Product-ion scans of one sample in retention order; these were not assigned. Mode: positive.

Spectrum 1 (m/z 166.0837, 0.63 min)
120.0785|1000
166.0840|642
125.9856|113
84.9580|102
121.0795|62
102.9701|58
120.0226|47
103.0516|38
107.0441|32
136.9485|27

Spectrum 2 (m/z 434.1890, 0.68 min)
434.1927|1000
169.0943|218
127.0871|165
337.0223|107
337.0992|105
360.9303|91
396.3285|88
388.8194|74
177.1578|72
333.1339|72

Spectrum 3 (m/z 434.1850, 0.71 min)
434.1842|1000
382.3478|136
232.0083|117
323.9085|113
173.1532|107
201.0691|107
393.1107|104
372.9268|100
194.9934|97
308.8675|97

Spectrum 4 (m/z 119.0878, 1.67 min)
116.0010|1000

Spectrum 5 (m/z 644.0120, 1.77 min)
644.0094|1000
499.9784|131
518.2904|122
556.8476|118
608.7901|103
524.8217|100
597.5338|100
115.0346|93
640.9986|87
512.3077|84

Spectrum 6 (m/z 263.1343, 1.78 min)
261.1304|1000
263.1357|333
102.9464|180
216.0757|128
230.9904|128
213.9669|113
215.9880|113
226.2167|97
261.0926|97

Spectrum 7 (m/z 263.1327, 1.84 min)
261.1293|1000
263.1346|213
91.0519|62
211.0165|51
245.2274|44
256.9494|44
229.9868|37
83.0116|36
179.0030|36
213.9622|34

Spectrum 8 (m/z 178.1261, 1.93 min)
119.0486|1000
158.9682|560
140.9563|547
116.0480|400
154.9664|347
167.0185|347
143.0116|320
150.0138|320
84.9542|307
160.0682|267

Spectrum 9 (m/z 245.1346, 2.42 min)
245.1345|1000
99.1133|112
121.0592|87
154.0826|78
169.9757|78
184.9889|78
127.0383|68
80.9444|65
212.8929|62
222.9874|62

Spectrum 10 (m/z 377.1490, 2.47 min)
377.1465|1000
243.0847|440
172.0830|218
205.0812|105
319.6928|90
142.9803|86
272.2735|83
207.0673|81
116.0608|78
195.1190|78

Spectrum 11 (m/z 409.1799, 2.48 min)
407.1870|1000
409.1797|943
349.1846|194
357.1021|66
350.1804|63
222.1976|57
341.2328|48
342.0673|42
195.9662|40
305.9920|40

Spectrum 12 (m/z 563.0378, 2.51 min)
293.0149|1000
345.0101|145
294.0126|128
271.0308|123
481.2581|87
413.9958|80
307.9093|76
488.9903|76
446.0429|74
446.9886|67

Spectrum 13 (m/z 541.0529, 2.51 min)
271.0311|1000
156.0079|523
272.0310|210
273.0229|191
402.9806|112
539.2654|109
344.9954|101
162.9705|93
443.9777|93
363.9184|87

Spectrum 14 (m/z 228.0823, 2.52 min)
199.0858|1000
181.0747|675
209.0699|200
228.0829|149
200.0873|77
154.0622|70
179.0580|65
182.0800|39
186.9511|35
180.0674|28

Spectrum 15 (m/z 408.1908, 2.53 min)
408.1929|1000
349.1805|277
405.1301|114
209.1302|106
321.0256|100
350.1848|91
186.0273|89
330.0365|89
365.1580|89
406.2024|89

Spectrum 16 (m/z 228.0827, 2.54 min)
199.0851|1000
181.0747|492
209.0659|217
228.0846|173
154.0658|98
200.0858|91
210.0709|72
155.0596|50
204.9672|48
179.0587|44

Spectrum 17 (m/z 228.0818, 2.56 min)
199.0842|1000
181.0758|402
209.1199|91
141.0566|85
228.0804|83
186.1847|75
200.0859|68
167.9843|62
155.0634|57
154.0505|53

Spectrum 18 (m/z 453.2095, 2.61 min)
451.2156|1000
453.2080|220
393.2084|167
156.9536|29
314.9510|28
394.2004|27
351.0788|24
403.8047|24
410.4826|24
315.9475|24

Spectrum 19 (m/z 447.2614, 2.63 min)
429.2356|1000
103.0364|525
133.0852|488
89.0584|398
430.2352|370
87.0422|309
393.2065|306
431.2335|259
177.1119|198
323.1818|194

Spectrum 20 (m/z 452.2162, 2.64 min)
393.2079|1000
452.2177|942
430.5074|141
219.0054|134
411.2075|120
368.9856|116
369.1313|112
171.0321|109
277.0937|105
337.2635|101

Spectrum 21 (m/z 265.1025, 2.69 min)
265.1010|1000
220.0974|91
238.0444|88
109.1051|81
147.1156|78
152.9889|78
95.0464|75
156.9918|75
170.9647|56
216.8841|53

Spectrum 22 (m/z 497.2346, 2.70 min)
497.2366|1000
495.2408|773
261.1108|100
256.2270|64
283.0224|60
341.9304|57
370.8627|57
359.0215|56
413.0280|54
291.0607|51

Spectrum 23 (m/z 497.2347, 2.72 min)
495.2416|1000
497.2357|299
437.2354|90
438.2412|42
427.4937|25
495.0455|22
436.0568|20
455.7354|20
495.1286|18
367.2265|17

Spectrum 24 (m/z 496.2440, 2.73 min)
496.2430|1000
437.2358|518
226.9483|79
438.2486|73
341.0055|63
345.0095|63
412.4325|63
478.1235|63
285.0363|55
406.1955|53

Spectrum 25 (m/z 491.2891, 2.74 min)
473.2601|1000
133.0829|389
103.0336|340
89.0568|298
437.2344|281
191.0933|270
175.0944|232
474.2520|214
491.2927|214
455.2480|203

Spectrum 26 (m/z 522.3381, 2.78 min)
503.3056|1000
520.3320|935
89.0574|417
133.0834|387
177.1104|209
504.3073|205
522.3365|46
221.1358|46
505.3132|44
265.1642|43

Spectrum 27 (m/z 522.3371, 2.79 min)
503.3051|1000
520.3320|966
133.0841|438
89.0576|414
504.3098|208
177.1108|185
505.3138|57
522.3364|52
221.1372|46
87.0419|43

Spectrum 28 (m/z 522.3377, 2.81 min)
503.3058|1000
520.3331|946
133.0837|430
89.0573|396
177.1098|249
504.3099|197
221.1367|88
522.3380|52
505.3111|45
415.2528|39

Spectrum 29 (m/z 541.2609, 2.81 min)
539.2642|1000
541.2612|468
481.2652|102
498.4899|53
219.1032|39
157.0473|38
260.1200|34
538.7855|34
509.1380|33
401.9820|32

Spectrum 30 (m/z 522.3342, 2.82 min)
503.3053|1000
520.3344|937
133.0838|480
89.0577|413
504.3090|201
177.1082|178
221.1366|81
309.1866|57
505.3213|52
522.3420|48

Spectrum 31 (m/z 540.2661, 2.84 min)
540.2712|1000
481.2687|99
537.2617|78
483.2657|65
393.1845|60
424.0523|60
449.8998|60
334.0174|58
162.9321|57
303.9762|57

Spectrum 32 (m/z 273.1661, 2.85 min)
273.1679|1000
258.0939|64
194.0608|62
230.1034|59
232.0715|57
138.9686|55
239.0807|54
246.0336|54
156.0141|52
155.0210|49

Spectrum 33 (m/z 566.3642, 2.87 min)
564.3580|1000
547.3320|674
133.0835|347
89.0576|298
548.3345|141
177.1104|134
566.3660|51
221.1360|41
549.3358|33
87.0414|26

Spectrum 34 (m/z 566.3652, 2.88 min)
564.3595|1000
547.3320|607
133.0837|352
89.0575|248
177.1096|139
548.3361|135
566.3649|79
221.1377|44
87.0424|38
549.3381|37

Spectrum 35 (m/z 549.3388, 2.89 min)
547.3318|1000
133.0840|856
89.0574|618
177.1100|444
221.1354|133
265.1640|108
353.2161|71
175.0931|62
503.3091|56
327.2016|55

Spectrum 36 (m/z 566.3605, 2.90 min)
564.3585|1000
547.3310|590
89.0576|338
133.0846|269
548.3314|159
177.1082|84
566.3643|67
549.3316|57
221.1376|50
309.1865|18

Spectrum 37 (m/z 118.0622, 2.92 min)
118.0647|1000
91.0533|176

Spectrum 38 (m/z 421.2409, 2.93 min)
421.2402|1000
419.2252|150
419.1945|138
136.9762|104
419.2696|95
323.1063|86
161.0541|81
205.1062|78
149.9855|75
261.9164|72

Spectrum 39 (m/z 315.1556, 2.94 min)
315.1579|1000
293.1432|98
166.0881|82
133.0831|61
251.0826|58
250.2535|56
183.0806|53
302.2769|47
233.0678|44
155.0982|42

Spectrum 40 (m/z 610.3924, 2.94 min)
608.3856|1000
591.3572|467
133.0838|285
89.0576|275
592.3632|90
177.1100|79
610.3947|60
87.0416|38
593.3729|29
131.0670|21

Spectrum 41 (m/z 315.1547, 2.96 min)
315.1562|1000
166.0896|156
133.0857|145
293.1445|127
207.0506|92
89.0562|83
277.0951|80
144.0770|66
196.0860|61
251.0758|57

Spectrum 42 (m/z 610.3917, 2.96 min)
608.3843|1000
591.3596|407
133.0826|261
89.0578|175
177.1099|80
592.3652|76
610.3898|59
593.3673|33
87.0421|25
134.0859|22

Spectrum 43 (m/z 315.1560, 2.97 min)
315.1547|1000
89.0569|142
293.1420|80
307.1733|70
207.0535|62
144.0724|50
133.0831|47
218.0964|46
233.0688|43
174.0771|41

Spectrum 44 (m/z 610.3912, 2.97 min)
608.3859|1000
591.3587|461
89.0574|296
133.0835|272
592.3639|138
177.1110|108
610.4000|73
87.0412|48
175.0931|30
547.3310|24

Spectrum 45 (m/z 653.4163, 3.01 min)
635.3865|1000
653.4142|841
133.0834|594
89.0578|555
636.3906|302
177.1095|176
134.0873|98
637.3991|70
309.1925|68
221.1374|63

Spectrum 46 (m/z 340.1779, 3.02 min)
340.1794|1000
338.1640|43
144.0752|36
198.1660|35
199.1495|35
329.1900|34
315.1243|30
321.1754|30
164.0771|28
222.1384|27

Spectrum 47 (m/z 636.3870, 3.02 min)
89.0576|1000
133.0827|979
177.1102|758
636.3866|738
221.1369|246
265.1642|239
353.2172|196
87.0420|149
178.1154|147
309.1886|147

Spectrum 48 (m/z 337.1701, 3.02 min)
337.1674|1000
133.0852|201
166.0900|122
89.0574|98
144.0748|87
329.1899|78
233.0709|64
183.0735|62
277.0952|61
284.9329|55

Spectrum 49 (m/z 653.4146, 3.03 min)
635.3851|1000
653.4182|914
133.0833|505
89.0574|439
636.3899|360
177.1096|236
637.3893|64
87.0411|60
221.1358|49
309.1918|49

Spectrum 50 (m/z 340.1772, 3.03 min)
340.1776|1000
89.0587|60
338.1856|58
315.6609|36
316.1692|36
337.6720|36
332.9483|29
176.9398|29
144.0751|27
145.0185|27

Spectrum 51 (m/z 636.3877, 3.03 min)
133.0822|1000
89.0573|989
636.3871|646
177.1101|504
87.0429|220
283.1813|154
221.1352|128
397.2417|115
544.9252|100
175.0961|96

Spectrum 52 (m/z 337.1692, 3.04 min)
337.1687|1000
89.0575|285
133.0869|117
210.1150|94
329.6860|75
196.0863|73
144.0753|71
315.1523|66
233.0695|58
318.6994|58

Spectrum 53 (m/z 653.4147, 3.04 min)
653.4118|1000
635.3871|816
133.0847|614
89.0573|398
636.3869|279
177.1078|199
637.3940|64
309.1893|52
175.0932|51
178.1182|49

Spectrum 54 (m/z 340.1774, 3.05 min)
340.1769|1000
338.1040|65
188.1045|56
123.0396|50
329.6930|47
185.0765|46
155.0258|45
138.0507|44
299.0920|44
337.6731|44

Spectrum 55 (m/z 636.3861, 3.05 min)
133.0833|1000
89.0580|920
177.1115|709
636.3871|692
155.0698|266
225.0760|245
309.1934|240
87.0433|236
432.8680|219
593.1238|186

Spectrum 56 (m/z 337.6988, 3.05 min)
133.0816|1000
188.0995|551
329.1820|526
207.0525|327
233.0639|288
95.0896|276
315.1668|250
89.0567|244
210.1158|231
125.0194|224

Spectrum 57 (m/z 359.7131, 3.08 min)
89.0582|1000
166.0920|876
133.0836|634
144.0746|573
177.1122|498
351.1962|490
210.1160|314
188.1030|271
277.0921|228
262.1238|202

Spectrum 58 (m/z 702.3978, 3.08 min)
702.4000|1000
644.0145|40
699.4545|39
608.9005|33
519.2851|32
645.0363|28
471.2964|24
591.4037|23
454.1151|22
483.1545|22

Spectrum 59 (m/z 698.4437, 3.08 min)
696.4368|1000
89.0570|281
679.4098|271
133.0840|246
177.1109|120
680.4175|97
698.4468|47
221.1323|43
131.0704|29
397.2514|28

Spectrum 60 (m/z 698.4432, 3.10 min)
696.4364|1000
679.4120|281
133.0848|195
89.0578|171
680.4128|97
698.4502|76
177.1087|52
696.3611|51
221.1355|43
681.4048|39

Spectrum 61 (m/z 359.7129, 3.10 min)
89.0579|1000
166.0886|738
144.0732|655
133.0823|652
351.1974|561
210.1169|322
188.0984|236
283.1797|177
254.1426|174
251.0799|162

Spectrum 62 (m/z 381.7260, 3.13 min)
188.1011|1000
89.0569|960
166.0884|720
133.0839|597
373.2120|580
144.0772|553
373.7112|347
177.1185|340
124.0798|290
254.1413|227

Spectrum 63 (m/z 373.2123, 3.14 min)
133.0825|1000
177.1092|689
89.0569|615
166.0903|302
144.0715|279
188.1012|217
130.0885|140
107.0685|134
158.0998|117
134.0831|111

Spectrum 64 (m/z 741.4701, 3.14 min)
723.4447|1000
741.4630|820
89.0578|703
133.0827|579
724.4341|336
177.1100|238
87.0410|214
107.0666|167
221.1357|164
266.9412|101

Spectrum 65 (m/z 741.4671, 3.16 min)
741.4673|1000
89.0570|997
133.0853|763
723.4303|624
177.1139|423
724.4401|257
87.0398|160
221.1408|157
117.0868|148
175.0930|136

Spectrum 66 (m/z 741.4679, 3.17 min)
133.0840|1000
741.4711|909
89.0569|854
723.4364|384
131.0687|192
529.3155|174
334.9303|169
622.0314|169
638.4910|160
321.0298|155

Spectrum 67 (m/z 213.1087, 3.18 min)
213.1083|1000
84.9585|93
145.0025|84
95.0896|78
195.0714|78
111.0836|74
177.1110|69
114.9668|65
183.1369|63
107.0838|59

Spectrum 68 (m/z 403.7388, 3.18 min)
89.0569|1000
232.1284|668
133.0840|611
188.1025|591
199.1251|311
373.2120|285
395.2273|280
177.1139|264
366.1661|264
359.2174|254

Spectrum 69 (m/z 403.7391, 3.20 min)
89.0571|1000
133.0818|629
395.2218|578
188.1035|534
177.1086|489
144.0754|355
254.1436|275
395.7261|220
221.1387|201
166.0891|182

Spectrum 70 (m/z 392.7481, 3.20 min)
89.0574|1000
133.0828|514
177.1094|280
221.1384|217
391.1933|198
188.1036|123
309.1945|120
155.0962|101
199.1243|101
254.1494|90

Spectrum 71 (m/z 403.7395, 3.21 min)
89.0574|1000
133.0836|816
166.0890|338
232.1266|295
144.0786|292
155.0997|270
384.2339|254
395.7277|254
395.2320|197
221.1334|178

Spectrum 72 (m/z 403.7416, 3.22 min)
133.0837|1000
188.0990|929
89.0581|924
177.1091|689
193.0462|497
395.2272|486
210.1137|432
384.7503|388
90.0626|361
166.0881|350

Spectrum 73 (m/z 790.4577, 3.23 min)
790.4541|1000
654.9340|269
690.1821|269
534.7166|262
321.9677|248
573.1623|248
483.5049|234
249.0322|220
294.9753|220
786.4897|220

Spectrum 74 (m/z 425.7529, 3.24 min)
133.0843|1000
417.2449|978
89.0559|878
232.1282|601
210.1152|585
177.1104|472
188.1009|442
406.2490|384
166.0878|350
155.0957|250

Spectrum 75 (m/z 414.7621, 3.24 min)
133.0828|1000
89.0572|767
199.1236|475
177.1121|408
221.1349|384
188.1038|277
413.2055|265
102.0646|144
155.0981|144
406.2525|129

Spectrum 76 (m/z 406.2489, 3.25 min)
133.0845|1000
89.0574|841
177.1116|570
155.0973|352
102.0661|281
131.0687|271
221.1393|261
199.1227|242
175.0929|114
124.0764|104

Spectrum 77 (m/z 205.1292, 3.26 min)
205.1307|1000
178.1177|127
180.0402|124
203.0414|113
196.1239|93
154.0737|90
179.1222|82
148.8975|71
165.0978|65
169.0690|65

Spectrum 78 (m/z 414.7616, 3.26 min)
89.0577|1000
177.1089|1000
133.0846|884
199.1221|288
166.0853|270
406.2553|264
406.7666|229
221.1358|225
87.0417|223
413.2140|214

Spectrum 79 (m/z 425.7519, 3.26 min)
133.0837|1000
89.0574|953
417.2388|751
188.1028|657
417.7476|589
166.0899|478
232.1308|347
177.1127|337
134.0871|279
221.1370|269

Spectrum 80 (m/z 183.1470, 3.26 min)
156.1355|1000
183.1493|752
159.9652|176
141.9574|116
113.9615|96
173.0817|73
164.0681|71
75.0215|53
161.9651|53
165.0266|51

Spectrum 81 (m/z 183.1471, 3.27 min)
156.1363|1000
183.1461|553
159.9666|362
157.1386|221
177.9756|126
156.1113|109
97.9694|99
113.9571|90
151.0523|87
172.0442|85

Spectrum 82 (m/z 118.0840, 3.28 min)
118.0844|1000
115.0550|107
114.0422|77

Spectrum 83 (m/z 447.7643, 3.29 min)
133.0838|1000
439.2513|956
89.0584|901
210.1158|489
439.7495|435
232.1244|419
177.1105|378
428.2601|359
243.1482|295
221.1360|276

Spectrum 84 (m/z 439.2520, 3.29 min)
133.0843|1000
89.0563|615
177.1108|429
166.0872|425
221.1383|256
188.1036|230
155.0956|171
146.0926|169
254.1463|146
439.2494|135

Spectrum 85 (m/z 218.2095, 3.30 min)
218.2105|1000
200.1933|25
216.0267|23
203.0426|19
81.0685|16
116.0626|16
88.0729|14
141.0846|13
182.1224|12
184.9575|11

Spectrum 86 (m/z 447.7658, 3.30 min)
439.2581|1000
166.0899|805
133.0836|752
89.0573|707
276.1547|351
221.1358|328
232.1311|311
210.1115|293
177.1101|246
188.1030|246

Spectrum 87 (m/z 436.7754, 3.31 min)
89.0582|1000
133.0841|981
177.1070|378
199.1270|314
161.1199|237
242.9702|176
265.1722|173
175.0955|163
87.0407|147
80.0496|144

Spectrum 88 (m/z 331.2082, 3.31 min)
331.2077|1000
329.1965|104
201.0506|39
151.0998|21
230.9893|19
234.8901|19
188.0815|18
117.0704|17
204.0521|17
321.0210|17

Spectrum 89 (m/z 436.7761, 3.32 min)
89.0591|1000
133.0838|436
221.1404|346
177.1105|337
155.0947|150
175.0937|147
428.2617|136
199.1295|130
307.0188|102
80.0512|99

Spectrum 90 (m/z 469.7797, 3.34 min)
133.0836|1000
89.0576|823
232.1257|493
461.2625|478
177.1120|383
461.7690|317
166.0874|285
450.2740|245
134.0893|216
221.1336|211

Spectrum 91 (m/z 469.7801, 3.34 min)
133.0831|1000
177.1094|905
89.0567|522
461.2663|504
188.1012|502
166.0905|407
210.1165|392
254.1410|300
458.7884|279
232.1287|271

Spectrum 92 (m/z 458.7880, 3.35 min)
89.0566|1000
133.0853|805
177.1116|398
221.1370|290
166.0889|245
102.0648|230
144.0753|213
457.2308|158
131.0674|156
178.1200|139

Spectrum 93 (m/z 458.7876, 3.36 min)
133.0848|1000
89.0581|680
177.1113|530
199.1226|283
243.1517|247
232.1313|227
384.0905|187
111.0739|183
340.0818|170
144.0799|163

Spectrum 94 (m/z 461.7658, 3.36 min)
133.0847|1000
89.0571|556
177.1138|453
188.1011|401
459.7944|216
166.0889|214
450.7813|208
210.1119|190
243.1539|178
232.1269|161

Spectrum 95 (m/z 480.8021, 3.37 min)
133.0832|1000
89.0577|769
177.1107|762
221.1370|521
479.2450|521
199.1286|389
166.0884|334
254.1398|322
243.1518|257
472.2964|251

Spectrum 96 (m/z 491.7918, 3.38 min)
89.0573|1000
483.2811|754
133.0837|494
177.1106|455
221.1307|318
166.0862|300
472.2884|288
481.3023|288
210.1137|282
483.7703|233

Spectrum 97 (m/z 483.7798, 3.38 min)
133.0836|1000
89.0572|938
177.1122|570
166.0887|364
188.1009|309
472.7899|230
243.1547|213
397.2432|161
80.0511|151
232.1211|148

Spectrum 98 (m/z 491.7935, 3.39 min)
89.0578|1000
133.0836|646
483.2796|340
483.7799|336
166.0895|276
232.1286|203
193.0488|182
177.1099|180
480.8006|176
276.1617|144

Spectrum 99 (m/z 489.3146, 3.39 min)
133.0824|1000
89.0578|530
483.2766|366
210.1201|257
166.0851|254
188.1029|249
177.1124|240
480.7967|232
483.7735|221
180.1124|175

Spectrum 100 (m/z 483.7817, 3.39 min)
89.0569|1000
133.0832|797
177.1113|747
166.0887|326
188.1008|300
265.1560|177
155.0959|166
199.0995|149
483.7784|128
221.1379|113

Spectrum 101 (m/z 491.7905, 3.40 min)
89.0576|1000
133.0838|930
483.2782|899
193.0478|718
210.1167|578
483.7870|460
177.1077|354
188.1032|308
480.8022|239
491.7918|239

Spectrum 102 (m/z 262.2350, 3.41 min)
262.2360|1000
200.1990|497
88.0727|151
144.9988|104
137.9649|74
117.0000|68
244.2265|68
198.0587|64
216.1591|55
196.9196|53

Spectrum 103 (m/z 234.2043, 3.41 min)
234.2041|1000
186.1804|286
175.9207|84
158.1059|62
121.0031|60
191.0968|51
97.0995|48
146.9625|44
201.0848|42
215.1283|40

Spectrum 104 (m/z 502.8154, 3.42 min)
133.0835|1000
89.0579|793
177.1100|724
210.1133|271
221.1345|244
501.2608|219
265.1631|197
188.1071|187
243.1513|177
178.1165|143

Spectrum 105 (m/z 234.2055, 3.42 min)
234.2039|1000
186.1848|357
145.0215|63
163.0072|58
74.9282|47
149.0621|45
165.1316|45
221.0762|43
117.0280|42
216.9855|37

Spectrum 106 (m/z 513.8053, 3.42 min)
89.0583|1000
133.0864|970
144.0734|790
505.2938|777
188.1029|537
210.1131|502
221.1361|472
505.7986|408
494.3018|262
87.0409|258

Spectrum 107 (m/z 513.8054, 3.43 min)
89.0576|1000
505.2955|726
133.0828|710
177.1096|614
513.8030|421
188.1030|346
254.1378|317
502.8080|309
505.7942|301
166.0847|249

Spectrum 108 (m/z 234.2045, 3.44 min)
234.2046|1000
186.1823|292
173.0103|86
120.0273|69
173.1171|64
227.1232|64
193.9971|54
74.9279|50
118.0790|40
122.0828|40

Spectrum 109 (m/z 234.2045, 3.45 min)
234.2042|1000
186.1834|435
163.9434|54
187.1889|54
96.0857|48
95.0836|47
137.9626|47
228.9493|34
167.0868|33
217.1522|33

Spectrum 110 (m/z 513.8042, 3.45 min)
177.1122|1000
133.0836|776
89.0570|663
505.2883|447
505.7926|369
513.7983|369
188.1022|333
210.1120|290
265.1650|263
503.3152|263

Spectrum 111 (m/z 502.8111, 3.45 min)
133.0829|1000
177.1090|305
199.1225|271
102.0682|251
188.0997|224
89.0577|217
210.1127|214
458.9611|163
155.0992|153
265.1618|146

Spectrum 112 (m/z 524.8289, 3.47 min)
133.0839|1000
89.0572|462
188.1037|423
199.1251|404
177.1109|396
221.1386|354
243.1501|245
516.3231|231
166.0890|184
117.0896|176

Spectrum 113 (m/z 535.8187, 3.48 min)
177.1104|1000
193.0463|888
133.0841|768
527.3062|567
210.1126|562
232.1325|562
527.8100|487
519.2446|455
524.8302|438
525.3207|406

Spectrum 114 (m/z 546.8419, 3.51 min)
133.0842|1000
89.0573|542
177.1092|306
545.2874|223
441.2741|157
463.2560|149
199.1234|142
265.1622|137
87.0418|124
529.3239|119

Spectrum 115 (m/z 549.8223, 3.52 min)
177.1085|1000
133.0822|567
89.0585|465
254.1463|384
221.1303|297
188.1029|270
210.1123|235
166.0905|183
232.1342|178
345.1653|139

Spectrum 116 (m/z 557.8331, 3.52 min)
177.1099|1000
89.0574|972
549.3220|571
188.0997|508
133.0810|479
221.1383|413
557.8251|363
265.1643|312
199.1263|240
120.0781|214

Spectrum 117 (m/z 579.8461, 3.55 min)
89.0583|1000
133.0852|992
571.3311|963
177.1090|809
568.8540|785
577.3747|582
193.0482|521
571.8293|508
569.3654|411
232.1215|345

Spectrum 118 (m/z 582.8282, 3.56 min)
89.0574|1000
133.0829|851
177.1103|851
582.8318|812
87.0424|624
563.2716|510
571.8296|500
579.8526|475
144.0748|436
221.1387|416

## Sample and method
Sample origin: Homo sapiens
Mass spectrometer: maXis
Study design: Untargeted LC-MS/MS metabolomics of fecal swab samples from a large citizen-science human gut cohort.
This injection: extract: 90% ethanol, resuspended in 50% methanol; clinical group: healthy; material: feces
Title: AmericanGut3K dataset
Repository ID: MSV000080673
